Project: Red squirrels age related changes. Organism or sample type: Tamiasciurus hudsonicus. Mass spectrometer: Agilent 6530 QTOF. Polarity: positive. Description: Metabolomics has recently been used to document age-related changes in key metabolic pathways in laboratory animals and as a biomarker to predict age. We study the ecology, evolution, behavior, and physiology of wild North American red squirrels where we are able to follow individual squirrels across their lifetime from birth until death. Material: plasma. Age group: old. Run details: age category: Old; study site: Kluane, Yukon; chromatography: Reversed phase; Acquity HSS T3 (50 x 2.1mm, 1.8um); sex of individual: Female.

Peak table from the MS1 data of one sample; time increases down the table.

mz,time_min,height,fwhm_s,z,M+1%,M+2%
309.206,18.45,4.2e3,11,1,22,-
405.226,18.45,4.1e3,13,-,-,-
283.203,18.45,3.2e3,4,1,20,-
391.244,18.46,3.3e3,5,1,31,-
373.203,18.46,3.1e3,4,-,-,-
293.205,18.48,3.0e3,7,1,22,-
557.256,18.50,3.1e3,5,2,37,-
550.315,18.51,1.6e4,5,1,31,-
533.326,18.51,1.4e4,7,1,33,-
572.255,18.51,4.3e3,3,-,-,-
570.218,18.51,1.2e4,8,1,35,-
560.263,18.51,1.1e4,8,1,32,23
351.216,18.51,8.8e3,8,-,-,-
569.213,18.51,8.2e3,8,-,-,-
516.300,18.52,1.7e4,8,1,32,13
273.114,18.52,3.9e3,4,-,-,-
237.149,18.53,6.3e3,6,-,-,-
361.202,18.53,4.5e3,5,1,30,-
349.231,18.53,3.0e3,3,-,-,-
277.144,18.54,5.7e3,4,-,-,-
352.245,18.54,4.7e3,3,-,-,-
477.295,18.54,4.2e3,5,1,40,20
469.189,18.54,3.0e3,3,-,-,-
317.212,18.55,1.1e4,7,-,-,-
285.107,18.55,4.5e3,6,-,-,-
335.222,18.56,1.3e4,11,1,22,-
691.418,18.56,4.9e3,4,1,46,23
285.103,18.56,4.7e3,6,-,-,-
201.164,18.56,4.1e3,5,-,-,-
271.206,18.56,3.6e3,6,1,31,-
254.085,18.56,3.4e3,6,-,-,-
227.166,18.56,5.4e3,4,-,-,-
585.233,18.56,4.8e3,5,1,41,18
793.413,18.56,4.7e3,4,-,-,-
249.151,18.56,3.7e3,7,-,-,-
582.341,18.56,3.7e3,4,1,51,-
771.409,18.57,8.4e3,4,1,59,22
295.106,18.57,4.1e3,4,-,-,-
990.457,18.58,7.4e3,5,1,60,27
996.472,18.58,3.1e3,5,1,55,34
419.210,18.59,1.8e4,5,1,26,-
401.198,18.59,1.4e4,5,1,27,-
475.170,18.59,1.1e4,6,1,26,-
873.403,18.59,7.4e3,4,1,54,18
404.301,18.59,5.0e3,6,1,39,-
285.189,18.59,4.4e3,7,-,-,-
674.296,18.59,4.3e3,4,2,90,-
446.255,18.59,4.2e3,6,-,-,-
927.348,18.59,3.6e3,4,1,57,44
394.129,18.59,3.5e3,5,2,38,-
716.420,18.60,1.6e4,4,1,49,15
491.137,18.60,1.0e4,6,1,27,-
521.172,18.60,8.4e3,6,1,35,11
851.400,18.60,6.7e3,4,1,49,20
738.422,18.60,3.4e3,4,1,51,-
456.693,18.60,2.9e3,5,-,-,-
490.132,18.61,4.0e3,6,-,-,-
481.184,18.61,3.7e3,8,1,36,-
387.217,18.61,7.5e3,7,1,26,-
418.263,18.61,3.8e3,5,-,-,-
365.231,18.62,1.1e4,7,1,25,-
389.230,18.63,6.4e3,7,1,33,22
373.203,18.64,7.9e3,4,1,37,-
359.221,18.64,5.9e3,8,-,-,-
349.236,18.64,4.1e3,10,-,-,-
319.226,18.65,4.6e3,8,-,-,-
421.222,18.65,3.9e3,9,-,-,-
301.216,18.66,8.6e3,8,-,-,-
295.224,18.66,3.1e3,4,-,-,-
407.241,18.68,1.1e4,9,1,26,-
199.169,18.68,5.4e3,5,-,-,-
337.234,18.68,3.2e3,5,-,-,-
251.163,18.69,8.8e3,14,1,17,-
142.967,18.69,4.6e3,67,-,-,-
239.162,18.69,4.2e3,6,1,16,-
195.105,18.69,3.0e3,4,-,-,-
181.158,18.69,3.0e3,6,-,-,-
294.207,18.70,3.5e3,6,-,-,-
97.970,18.71,6.2e3,442,-,-,-
552.259,18.71,3.0e3,4,1,41,-
343.225,18.72,3.6e3,7,1,28,-
281.176,18.73,3.3e3,10,-,-,-
126.978,18.74,9.0e3,541,-,-,-
211.169,18.75,4.7e3,10,-,-,-
479.323,18.76,3.2e3,5,-,-,-
477.300,18.77,1.5e4,5,1,31,-
469.283,18.77,6.9e3,5,-,-,-
368.250,18.77,6.4e3,13,-,-,-
492.272,18.77,5.7e3,6,1,35,-
309.238,18.77,4.1e3,3,-,-,-
237.148,18.78,1.2e4,6,-,-,-
470.289,18.78,6.3e3,6,1,31,-
142.968,18.78,4.6e3,9,-,-,-
155.140,18.78,4.3e3,9,-,-,-
435.239,18.80,3.6e3,12,-,-,-
323.186,18.81,4.5e3,8,1,23,-
293.211,18.82,6.3e3,10,-,-,-
157.047,18.82,3.1e3,8,-,-,-
351.215,18.84,1.4e4,12,1,25,-
576.331,18.86,2.9e3,6,1,32,22
333.205,18.86,1.0e4,9,1,20,-
478.305,18.86,3.5e3,4,-,-,-
331.226,18.86,3.3e3,4,1,29,-
295.223,18.86,2.9e3,13,-,-,-
357.205,18.87,1.1e4,6,1,24,-
349.235,18.87,6.5e3,6,1,25,-
227.167,18.87,5.1e3,4,-,-,-
478.302,18.87,3.9e3,6,1,39,-
140.994,18.87,2.9e3,11,-,-,-
389.231,18.88,1.7e4,7,1,29,-
311.221,18.88,7.9e3,9,1,24,-
317.211,18.88,4.4e3,7,-,-,-
421.224,18.88,3.1e3,11,-,-,-
198.186,18.91,5.0e3,4,-,-,-
220.168,18.91,3.0e3,6,-,-,-
358.296,18.91,2.0e4,5,1,26,6
295.227,18.93,9.6e3,6,1,20,-
243.137,18.93,5.7e3,6,1,17,-
143.995,18.93,3.4e3,7,-,-,-
277.215,18.93,3.0e3,6,-,-,-
158.998,18.96,1.2e4,445,-,-,-
534.332,18.97,3.2e3,4,1,40,-
516.326,18.98,3.0e3,5,1,38,-
580.370,19.01,9.5e3,6,1,33,-
109.101,19.01,3.9e3,6,-,-,-
153.591,19.01,3.4e3,5,2,22,-
153.128,19.02,2.0e4,5,1,13,-
244.228,19.02,9.9e3,5,1,22,-
311.158,19.02,7.5e3,6,-,-,-
95.086,19.02,4.7e3,6,1,13,-
265.171,19.02,4.5e3,6,-,-,-
149.133,19.02,3.7e3,5,-,-,-
83.086,19.02,3.6e3,6,-,-,-
477.300,19.03,1.1e4,5,1,28,-
144.586,19.03,7.2e3,5,-,-,-
121.099,19.03,5.8e3,5,1,16,-
186.982,19.03,3.0e3,5,-,-,-
330.265,19.04,6.2e3,4,-,-,-
373.234,19.04,5.2e3,5,1,26,-
151.148,19.04,4.3e3,6,1,15,-
301.217,19.04,3.3e3,15,-,-,-
301.214,19.06,3.1e3,9,-,-,-
519.329,19.08,1.1e4,4,1,32,10
479.337,19.08,1.0e4,5,1,34,-
461.323,19.08,3.5e3,4,1,36,-
237.151,19.10,4.9e3,6,-,-,-
291.161,19.11,6.2e3,4,-,-,-
317.212,19.12,6.5e3,6,1,21,-
265.177,19.12,5.2e3,7,-,-,-
328.232,19.12,4.6e3,5,-,-,-
333.211,19.12,3.0e3,8,1,26,-
167.143,19.13,8.9e3,5,1,16,-
227.167,19.13,3.9e3,7,-,-,-
349.236,19.14,5.5e3,6,1,26,-
389.231,19.15,1.3e4,8,1,27,-
331.226,19.15,4.7e3,5,-,-,-
343.225,19.16,9.2e3,6,1,25,-
370.295,19.17,1.5e4,5,1,26,-
394.295,19.18,3.8e3,5,-,-,-
298.178,19.18,3.2e3,6,-,-,-
276.197,19.19,7.9e3,5,-,-,-
301.201,19.19,2.9e3,3,-,-,-
343.295,19.21,1.2e4,5,-,-,-
357.205,19.23,1.3e4,5,1,23,-
391.273,19.24,3.3e3,4,-,-,-
413.266,19.25,5.0e3,5,1,30,-
96.962,19.26,3.6e3,444,-,-,-
167.143,19.27,1.1e4,5,1,13,-
135.117,19.28,2.0e4,5,1,13,-
153.128,19.28,1.8e4,5,1,12,-
244.227,19.28,1.0e4,5,1,18,-
311.157,19.28,7.7e3,4,-,-,-
144.586,19.28,5.9e3,5,-,-,-
121.099,19.28,4.9e3,5,1,15,-
95.086,19.28,4.7e3,4,-,-,-
109.102,19.28,3.4e3,5,-,-,-
153.591,19.28,2.9e3,5,-,-,-
151.148,19.29,3.7e3,5,-,-,-
83.086,19.29,3.1e3,5,-,-,-
149.132,19.29,2.9e3,6,-,-,-
534.322,19.30,4.0e3,12,1,43,-
459.202,19.30,3.0e3,7,1,24,-
233.190,19.35,6.4e3,4,1,15,-
281.175,19.36,3.8e3,4,1,20,-
253.180,19.36,3.0e3,6,-,-,-
319.221,19.38,3.1e3,6,-,-,-
351.222,19.41,3.9e3,6,1,28,-
373.206,19.42,5.0e3,3,-,-,-
931.378,19.42,3.4e3,5,1,49,-
523.186,19.42,1.5e4,6,1,29,-
493.153,19.42,1.3e4,6,1,30,-
483.199,19.42,6.3e3,7,-,-,-
389.231,19.43,1.8e4,8,1,28,-
403.213,19.43,1.7e4,6,1,24,-
899.440,19.43,1.6e4,4,1,59,22
313.093,19.43,1.4e4,5,1,16,-
421.228,19.43,1.3e4,4,1,33,-
458.215,19.43,1.2e4,4,1,28,9
492.147,19.43,8.3e3,6,-,-,-
477.185,19.43,7.8e3,5,1,31,-
